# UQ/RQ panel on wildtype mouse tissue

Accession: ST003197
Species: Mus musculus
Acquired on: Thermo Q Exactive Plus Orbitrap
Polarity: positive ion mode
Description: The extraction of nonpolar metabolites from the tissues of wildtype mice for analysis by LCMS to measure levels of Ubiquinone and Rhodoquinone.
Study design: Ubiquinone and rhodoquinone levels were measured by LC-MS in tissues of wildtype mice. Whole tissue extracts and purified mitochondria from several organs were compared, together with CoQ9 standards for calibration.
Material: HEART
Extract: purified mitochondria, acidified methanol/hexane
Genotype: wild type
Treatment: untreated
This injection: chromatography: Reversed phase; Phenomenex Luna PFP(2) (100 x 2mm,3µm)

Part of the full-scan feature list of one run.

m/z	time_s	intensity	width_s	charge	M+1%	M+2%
842.538	72	1.6e4	4	-	-	-
874.736	72	2.2e4	4	-	-	-
912.572	72	2.2e4	2	-	-	-
891.587	73	1.5e4	4	-	-	-
927.521	73	2.0e4	12	-	-	-
794.576	74	2.0e4	7	-	-	-
874.723	74	1.9e4	1	-	-	-
835.624	75	2.5e4	5	-	-	-
775.601	75	1.8e4	1	-	-	-
801.679	75	1.4e4	2	-	-	-
800.623	75	1.7e4	9	-	-	-
820.583	76	1.5e4	3	-	-	-
874.739	76	2.0e4	8	-	-	-
862.535	76	2.1e4	11	-	-	-
847.621	76	1.9e4	10	-	-	-
930.621	76	1.9e4	2	-	-	-
776.554	76	1.8e4	3	-	-	-
820.585	77	2.0e4	17	-	-	-
835.628	78	2.5e4	3	-	-	-
928.579	78	2.3e4	12	-	-	-
844.614	78	2.4e4	7	-	-	-
749.533	78	1.7e4	10	-	-	-
952.772	78	1.4e4	27	-	-	-
932.522	78	1.8e4	1	-	-	-
775.605	78	2.0e4	21	-	-	-
908.618	78	1.6e4	10	-	-	-
929.558	79	1.6e4	7	-	-	-
862.539	79	1.6e4	2	-	-	-
930.595	79	1.5e4	5	-	-	-
861.526	79	2.1e4	19	-	-	-
800.637	80	1.6e4	1	-	-	-
764.606	80	1.6e4	2	-	-	-
862.526	80	1.7e4	1	-	-	-
927.755	80	2.4e4	6	-	-	-
877.555	80	1.7e4	41	-	-	-
912.564	81	2.5e4	12	-	-	-
932.514	81	1.9e4	2	-	-	-
842.537	81	2.0e4	6	-	-	-
824.606	81	1.5e4	8	-	-	-
891.591	81	1.4e4	6	-	-	-
801.669	81	1.4e4	3	1	67	-
758.854	81	1.4e4	1	-	-	-
874.727	82	2.0e4	2	-	-	-
913.569	82	1.6e4	41	-	-	-
752.558	82	2.0e4	4	-	-	-
775.610	82	2.0e4	1	-	-	-
749.517	82	1.6e4	2	-	-	-
861.516	82	1.6e4	2	-	-	-
752.544	83	1.6e4	1	-	-	-
927.746	83	2.2e4	1	-	-	-
932.535	83	1.4e4	4	-	-	-
874.742	84	2.0e4	2	-	-	-
775.603	84	2.0e4	7	-	-	-
828.512	84	1.5e4	2	-	-	-
835.628	84	2.1e4	3	-	-	-
870.554	84	1.9e4	14	-	-	-
933.530	84	1.5e4	1	-	-	-
764.606	84	1.4e4	7	-	-	-
930.595	84	1.6e4	1	-	-	-
749.532	84	1.4e4	2	-	-	-
865.575	85	2.3e4	7	-	-	-
833.589	85	1.9e4	48	-	-	-
874.740	85	1.8e4	1	-	-	-
874.724	85	2.2e4	3	-	-	-
752.544	85	2.0e4	2	1	50	-
930.597	85	1.4e4	5	-	-	-
882.621	86	2.6e4	2	-	-	-
844.622	86	2.1e4	1	-	-	-
874.529	86	1.4e4	1	-	-	-
800.625	87	1.8e4	12	-	-	-
752.556	87	2.3e4	1	1	52	-
865.579	87	2.1e4	3	-	-	-
927.521	87	2.1e4	25	-	-	-
847.621	87	1.6e4	11	-	-	-
932.532	87	1.5e4	4	-	-	-
824.607	87	1.6e4	6	1	44	-
794.574	87	2.3e4	17	1	38	-
874.738	88	1.8e4	1	-	-	-
835.618	88	2.7e4	5	-	-	-
758.855	88	1.4e4	1	-	-	-
761.215	88	2.7e4	217	-	-	-
749.524	88	1.5e4	2	-	-	-
601.525	88	2.2e4	8	-	-	-
843.683	88	1.5e4	2	-	-	-
862.534	88	2.0e4	9	-	-	-
776.556	89	2.0e4	9	-	-	-
929.562	89	1.4e4	2	-	-	-
842.542	89	1.5e4	2	-	-	-
797.577	89	1.5e4	6	-	-	-
724.525	89	1.6e4	27	-	-	-
828.521	89	1.5e4	5	-	-	-
874.738	90	2.1e4	2	-	-	-
601.527	90	2.1e4	1	-	-	-
752.554	90	2.3e4	4	-	-	-
758.855	90	1.4e4	5	-	-	-
750.539	90	1.9e4	18	1	36	-
749.535	90	1.7e4	10	-	-	-
775.601	90	1.9e4	5	-	-	-
776.553	90	1.7e4	1	-	-	-
865.579	91	2.4e4	3	-	-	-
601.526	91	1.8e4	2	-	-	-
796.578	91	2.5e4	24	-	-	-
776.553	91	2.1e4	1	1	64	-
864.553	92	2.5e4	1	-	-	-
878.567	92	1.9e4	14	-	-	-
848.630	92	1.4e4	5	-	-	-
842.550	92	1.4e4	1	-	-	-
912.564	92	2.6e4	68	-	-	-
930.622	92	1.8e4	3	-	-	-
749.516	93	2.1e4	2	-	-	-
601.519	93	1.8e4	2	-	-	-
752.549	93	2.2e4	1	-	-	-
882.621	93	2.6e4	27	-	-	-
776.565	93	1.8e4	2	-	-	-
775.603	93	1.8e4	3	-	-	-
631.561	94	2.1e4	3	-	-	-
891.588	94	1.4e4	6	-	-	-
932.515	94	1.7e4	1	-	-	-
764.606	94	1.5e4	14	-	-	-
601.523	94	2.0e4	1	-	-	-
835.628	94	1.9e4	1	-	-	-
815.547	94	2.6e4	1	-	-	-
930.600	95	1.5e4	9	-	-	-
908.612	95	1.6e4	6	-	-	-
908.621	95	1.9e4	8	-	-	-
868.612	95	1.5e4	3	-	-	-
708.501	95	2.7e4	24	-	-	-
815.564	95	2.7e4	1	-	-	-
835.620	95	2.5e4	2	-	-	-
865.575	95	2.5e4	12	-	-	-
842.536	95	1.9e4	4	-	-	-
720.560	95	1.8e4	33	-	-	-
776.553	95	1.7e4	4	-	-	-
771.564	95	1.4e4	3	-	-	-
944.472	96	1.7e4	1	-	-	-
752.550	96	2.1e4	2	-	-	-
874.738	96	2.0e4	4	-	-	-
930.619	96	1.7e4	1	-	-	-
800.625	96	1.5e4	5	-	-	-
731.580	96	1.9e4	29	-	-	-
861.515	96	1.8e4	2	-	-	-
933.538	96	1.8e4	41	-	-	-
913.568	96	1.7e4	7	-	-	-
722.505	97	1.9e4	31	1	59	-
844.616	97	2.4e4	16	-	-	-
820.585	97	1.8e4	9	-	-	-
866.581	97	1.6e4	3	-	-	-
862.537	97	2.1e4	8	-	-	-
944.488	97	1.6e4	1	-	-	-
868.604	98	1.4e4	4	-	-	-
776.560	98	1.9e4	9	-	-	-
891.593	98	1.4e4	7	-	-	-
930.624	98	1.9e4	3	-	-	-
929.563	98	1.4e4	4	-	-	-
752.560	99	2.2e4	1	-	-	-
776.551	99	1.8e4	1	-	-	-
749.533	99	1.6e4	3	-	-	-
757.558	99	1.5e4	4	-	-	-
874.720	99	1.9e4	1	-	-	-
828.530	99	1.5e4	4	-	-	-
752.547	100	2.0e4	3	-	-	-
870.557	100	1.4e4	4	-	-	-
854.584	100	2.6e4	20	-	-	-
775.604	100	1.9e4	6	-	-	-
752.561	100	1.9e4	1	-	-	-
842.538	100	1.9e4	3	-	-	-
855.576	101	1.5e4	9	-	-	-
794.574	101	2.0e4	3	-	-	-
708.499	101	2.7e4	12	-	-	-
929.559	101	1.4e4	3	-	-	-
601.526	101	1.8e4	2	-	-	-
824.610	101	1.8e4	8	-	-	-
828.519	102	1.5e4	1	-	-	-
912.570	102	2.2e4	1	-	-	-
815.557	102	3.3e4	7	-	-	-
826.528	102	1.4e4	2	-	-	-
801.672	102	1.4e4	2	1	66	-
796.574	102	2.4e4	2	1	56	-
861.525	102	1.9e4	2	-	-	-
944.478	103	2.9e4	13	-	-	-
854.576	103	2.6e4	1	-	-	-
874.742	103	2.2e4	3	-	-	-
798.592	103	1.4e4	8	-	-	-
870.555	103	1.5e4	6	-	-	-
758.855	103	1.4e4	6	-	-	-
891.595	104	1.4e4	2	-	-	-
854.586	104	2.5e4	5	-	-	-
865.571	104	1.9e4	1	-	-	-
828.527	104	1.5e4	3	-	-	-
874.724	104	2.3e4	2	-	-	-
752.560	104	1.9e4	1	-	-	-
932.537	104	1.4e4	3	-	-	-
908.622	104	1.5e4	8	-	-	-
957.524	104	2.4e4	17	-	-	-
862.523	104	2.0e4	6	-	-	-
945.481	104	2.0e4	7	-	-	-
861.511	104	2.0e4	6	-	-	-
842.541	104	1.9e4	3	-	-	-
892.648	105	1.4e4	3	-	-	-
847.621	105	1.6e4	21	-	-	-
